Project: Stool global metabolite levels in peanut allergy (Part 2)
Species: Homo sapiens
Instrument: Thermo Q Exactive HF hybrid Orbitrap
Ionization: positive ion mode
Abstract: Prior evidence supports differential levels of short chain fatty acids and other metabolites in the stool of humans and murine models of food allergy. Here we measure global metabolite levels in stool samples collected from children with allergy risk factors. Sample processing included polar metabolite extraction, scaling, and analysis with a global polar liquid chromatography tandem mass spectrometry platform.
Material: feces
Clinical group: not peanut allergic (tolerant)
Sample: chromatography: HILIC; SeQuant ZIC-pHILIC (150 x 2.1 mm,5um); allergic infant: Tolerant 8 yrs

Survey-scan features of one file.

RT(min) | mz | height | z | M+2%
8.79 | 308.132 | 1.8e5 | - | -
8.79 | 150.077 | 1.7e5 | - | -
8.79 | 90.056 | 1.7e5 | - | -
8.79 | 192.087 | 1.7e5 | - | -
8.79 | 152.129 | 1.5e5 | - | -
8.79 | 175.072 | 1.4e5 | - | -
8.79 | 100.040 | 1.4e5 | - | -
8.81 | 283.127 | 2.7e5 | - | -
8.81 | 257.126 | 2.4e5 | - | -
8.81 | 269.075 | 2.2e5 | - | -
8.81 | 274.141 | 2.0e5 | - | -
8.81 | 118.050 | 1.7e5 | - | -
8.81 | 183.077 | 1.7e5 | - | -
8.81 | 272.133 | 1.4e5 | - | -
8.81 | 222.088 | 1.4e5 | - | -
8.81 | 264.109 | 1.3e5 | - | -
8.81 | 100.040 | 1.3e5 | - | -
8.83 | 171.113 | 3.5e5 | - | -
8.83 | 280.138 | 3.0e5 | - | -
8.83 | 245.149 | 2.4e5 | - | -
8.83 | 212.114 | 1.7e5 | - | -
8.83 | 347.126 | 1.6e5 | - | -
8.83 | 324.127 | 1.4e5 | - | -
8.83 | 237.055 | 1.3e5 | - | -
8.85 | 114.092 | 6.8e5 | - | -
8.85 | 126.055 | 3.3e5 | - | -
8.85 | 195.086 | 2.0e5 | - | -
8.85 | 277.141 | 1.8e5 | - | -
8.85 | 326.125 | 1.7e5 | - | -
8.85 | 189.095 | 1.3e5 | - | -
8.85 | 216.124 | 1.3e5 | - | -
8.85 | 347.122 | 1.3e5 | - | -
8.85 | 184.109 | 1.3e5 | - | -
8.88 | 271.130 | 3.8e5 | - | -
8.88 | 254.104 | 3.5e5 | - | -
8.88 | 202.107 | 3.3e5 | - | -
8.88 | 258.099 | 3.2e5 | - | -
8.88 | 281.151 | 2.9e5 | - | -
8.88 | 254.101 | 2.7e5 | - | -
8.88 | 269.078 | 2.4e5 | - | -
8.88 | 308.136 | 2.1e5 | - | -
8.88 | 274.138 | 2.0e5 | - | -
8.88 | 270.120 | 1.8e5 | - | -
8.88 | 195.087 | 1.5e5 | - | -
8.88 | 237.053 | 1.4e5 | - | -
8.88 | 199.070 | 1.3e5 | - | -
8.90 | 225.087 | 8.9e5 | - | -
8.90 | 276.157 | 7.0e5 | 1 | -
8.90 | 276.154 | 6.6e5 | 1 | -
8.90 | 271.128 | 4.1e5 | - | -
8.90 | 331.232 | 3.2e5 | - | -
8.90 | 280.141 | 2.9e5 | - | -
8.90 | 205.091 | 2.8e5 | - | -
8.90 | 288.109 | 2.5e5 | - | -
8.90 | 288.106 | 2.4e5 | - | -
8.90 | 270.117 | 1.9e5 | - | -
8.90 | 275.122 | 1.8e5 | - | -
8.90 | 231.099 | 1.8e5 | - | -
8.90 | 224.114 | 1.5e5 | - | -
8.90 | 345.226 | 1.5e5 | - | -
8.90 | 312.130 | 1.3e5 | - | -
8.92 | 258.096 | 2.9e5 | - | -
8.92 | 144.605 | 2.3e5 | - | -
8.92 | 277.138 | 2.2e5 | - | -
8.94 | 221.114 | 6.2e5 | - | -
8.94 | 239.102 | 4.7e5 | - | -
8.94 | 180.069 | 4.3e5 | - | -
8.94 | 351.174 | 3.2e5 | - | -
8.94 | 302.133 | 2.5e5 | - | -
8.94 | 213.099 | 2.2e5 | - | -
8.94 | 132.093 | 1.7e5 | - | -
8.96 | 242.103 | 6.6e5 | - | -
8.96 | 215.104 | 4.1e5 | - | -
8.96 | 231.107 | 3.0e5 | - | -
8.96 | 281.148 | 2.9e5 | - | -
8.96 | 222.135 | 2.1e5 | - | -
8.96 | 139.018 | 2.1e5 | - | -
8.96 | 232.119 | 1.8e5 | - | -
8.96 | 185.093 | 1.5e5 | - | -
8.96 | 185.075 | 1.4e5 | - | -
8.96 | 246.163 | 1.4e5 | - | -
8.96 | 292.104 | 1.3e5 | - | -
8.99 | 239.104 | 6.4e5 | - | -
8.99 | 200.104 | 4.3e5 | - | -
8.99 | 215.103 | 3.5e5 | - | -
8.99 | 264.157 | 1.8e5 | - | -
8.99 | 171.077 | 1.5e5 | - | -
8.99 | 319.148 | 1.3e5 | - | -
9.01 | 206.103 | 4.7e5 | - | -
9.01 | 351.178 | 3.1e5 | - | -
9.01 | 302.136 | 2.9e5 | - | -
9.01 | 170.093 | 2.6e5 | - | -
9.01 | 172.108 | 2.3e5 | - | -
9.01 | 129.734 | 2.2e5 | - | -
9.01 | 126.056 | 1.9e5 | - | -
9.01 | 130.440 | 1.6e5 | - | -
9.01 | 362.194 | 1.6e5 | - | -
9.01 | 290.125 | 1.6e5 | - | -
9.01 | 264.154 | 1.5e5 | - | -
9.01 | 380.194 | 1.5e5 | - | -
